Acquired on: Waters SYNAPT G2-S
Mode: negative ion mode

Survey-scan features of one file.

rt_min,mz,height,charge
7.47,383.203,4.5e2,-
7.47,479.257,4.3e2,-
7.52,463.187,9.8e2,-
7.52,317.095,9.7e2,-
7.52,371.201,8.1e2,-
7.52,209.153,4.6e2,-
7.52,593.358,3.9e2,-
7.60,425.193,1.3e3,-
7.60,361.219,1.0e3,-
7.60,381.223,1.0e3,-
7.60,471.289,4.1e2,-
7.60,191.019,2.6e2,-
7.60,478.840,1.6e2,-
7.66,473.266,6.7e2,-
7.66,513.298,4.5e2,-
7.66,361.160,4.2e2,-
7.66,473.103,1.3e2,-
7.72,409.181,4.8e2,-
7.72,461.149,4.0e2,-
7.72,179.056,2.8e2,-
7.72,473.303,2.3e2,-
7.80,315.250,9.0e2,-
7.80,279.610,8.9e2,-
7.80,465.094,4.9e2,-
7.80,529.137,3.3e2,-
7.80,184.913,2.1e2,-
7.86,337.178,3.7e2,-
7.86,196.905,2.6e2,-
7.86,549.296,2.1e2,-
7.86,597.123,1.8e2,-
7.93,113.024,1.5e3,-
7.93,216.852,5.5e2,-
7.99,441.245,1.2e3,-
7.99,183.011,9.3e2,-
7.99,249.148,5.3e2,-
7.99,102.949,4.5e2,-
7.99,600.218,2.9e2,-
8.07,280.114,3.6e2,-
8.07,231.929,2.3e2,-
8.07,238.832,1.9e2,-
8.13,485.271,7.6e2,-
8.13,297.151,4.7e2,-
8.19,240.908,3.5e2,-
8.19,195.911,2.4e2,-
8.19,104.954,2.3e2,-
8.19,290.854,1.8e2,-
8.26,411.229,6.3e2,-
8.26,337.200,3.3e2,-
8.26,275.882,1.6e2,-
8.32,295.134,7.5e2,-
8.32,529.293,6.2e2,-
8.32,311.220,3.2e2,-
8.32,174.863,3.0e2,-
8.32,321.207,2.7e2,-
8.32,425.253,1.3e2,-
8.40,489.268,7.6e2,1
8.40,395.241,2.9e2,-
8.46,146.938,6.2e2,-
8.46,129.936,2.3e2,-
8.46,600.844,1.8e2,-
8.54,279.161,2.4e2,-
8.59,473.275,1.2e3,1
8.59,150.915,5.4e2,-
8.59,295.224,4.0e2,-
8.59,349.200,3.7e2,-
8.65,309.170,6.7e2,-
8.65,306.819,3.2e2,-
8.65,312.167,3.1e2,-
8.65,353.212,2.4e2,-
8.65,532.858,1.8e2,-
8.73,240.911,3.2e2,-
8.73,157.930,2.4e2,-
8.79,297.240,1.1e3,-
8.79,192.927,5.0e2,-
8.79,118.933,2.8e2,-
8.79,199.850,2.3e2,-
8.87,283.135,7.0e2,-
8.92,328.899,5.7e2,-
8.92,316.865,2.5e2,-
9.00,250.143,8.1e2,-
9.12,330.895,2.8e2,-
9.20,266.148,5.1e2,-
9.20,672.850,3.0e2,-
9.26,183.012,5.9e2,-
9.26,396.885,5.8e2,-
9.26,260.914,3.4e2,-
9.26,412.859,2.5e2,-
9.26,181.070,2.1e2,-
9.34,297.240,1.0e3,-
9.34,321.206,3.6e2,-
9.34,546.823,2.9e2,-
9.39,562.798,6.5e2,-
9.39,246.037,2.6e2,-
9.39,798.688,2.1e2,-
9.47,410.855,9.8e2,-
9.47,326.900,9.5e2,-
9.47,328.902,5.8e2,-
9.47,494.812,5.6e2,-
9.47,543.152,5.3e2,-
9.47,177.902,5.0e2,-
9.47,195.904,4.2e2,-
9.47,294.827,4.2e2,-
9.47,656.872,4.2e2,-
9.47,316.776,3.2e2,-
9.47,397.153,3.0e2,-
9.47,179.055,2.6e2,-
9.47,530.857,2.3e2,-
9.47,836.671,2.1e2,-
9.53,114.934,1.3e3,-
9.53,216.853,1.2e3,-
9.53,178.050,1.0e3,-
9.53,118.927,9.9e2,-
9.53,394.886,8.4e2,-
9.53,256.845,8.3e2,-
9.53,377.268,7.7e2,1
9.53,478.841,6.9e2,-
9.53,199.850,6.9e2,-
9.53,258.913,6.8e2,-
9.53,479.109,5.6e2,-
9.53,196.902,4.6e2,-
9.53,104.954,4.5e2,-
9.53,154.947,4.3e2,-
9.53,840.680,4.3e2,-
9.53,462.869,3.9e2,-
9.53,100.925,3.4e2,-
9.53,475.167,3.3e2,-
9.53,439.120,3.2e2,-
9.53,187.096,2.8e2,-
9.53,160.936,2.7e2,-
9.53,554.845,2.6e2,-
9.53,376.898,2.5e2,-
9.53,849.672,2.3e2,-
9.53,101.924,1.7e2,-
9.59,190.928,9.1e2,-
9.59,239.834,5.3e2,-
9.59,184.915,5.1e2,-
9.59,766.756,4.4e2,-
9.59,578.861,3.8e2,-
9.59,614.811,3.6e2,-
9.59,223.840,3.3e2,-
9.59,172.957,3.1e2,-
9.59,300.808,2.6e2,-
9.59,171.946,2.5e2,-
9.59,338.758,2.4e2,-
9.59,180.899,2.4e2,-
9.59,159.893,2.3e2,-
9.67,714.739,7.9e2,1
9.67,630.785,5.6e2,-
9.67,332.840,5.4e2,-
9.67,834.742,4.2e2,-
9.67,730.714,4.2e2,-
9.67,620.753,3.9e2,-
9.67,176.894,3.8e2,-
9.67,292.984,3.3e2,-
9.67,272.817,3.3e2,-
9.67,654.779,3.2e2,-
9.67,704.719,3.0e2,-
9.67,594.738,2.8e2,-
9.67,125.928,2.1e2,-
9.67,790.668,1.9e2,-
9.73,374.808,7.8e2,3
9.73,353.138,6.8e2,-
9.73,578.772,5.8e2,-
9.73,662.817,5.5e2,-
9.73,594.835,5.1e2,-
9.73,800.705,4.8e2,-
9.73,662.732,4.7e2,-
9.73,746.689,4.3e2,-
9.73,379.152,3.7e2,-
9.73,798.786,3.6e2,-
9.73,264.856,3.5e2,-
9.73,196.947,3.3e2,-
9.73,284.838,3.2e2,-
9.73,772.701,3.2e2,-
9.73,632.790,2.6e2,-
9.73,646.845,2.5e2,-
9.73,165.041,2.5e2,-
9.73,750.782,2.3e2,-
9.73,552.769,2.2e2,-
9.81,102.957,1.4e3,-
9.81,358.842,7.6e2,-
9.81,782.732,6.7e2,-
9.81,562.803,6.6e2,-
9.81,798.701,6.1e2,-
9.81,698.768,5.9e2,-
9.81,568.812,5.0e2,-
9.81,824.713,3.8e2,-
9.81,810.666,3.3e2,-
9.81,840.689,3.3e2,-
9.81,217.853,3.2e2,-
9.81,538.874,3.0e2,-
9.81,730.810,3.0e2,-
9.81,732.717,2.6e2,-
9.81,385.936,2.3e2,-
9.81,806.655,2.1e2,-
9.81,184.863,1.8e2,-
9.87,306.821,1.2e3,-
9.87,756.804,9.6e2,-
9.87,222.840,8.1e2,-
9.87,290.857,6.6e2,-
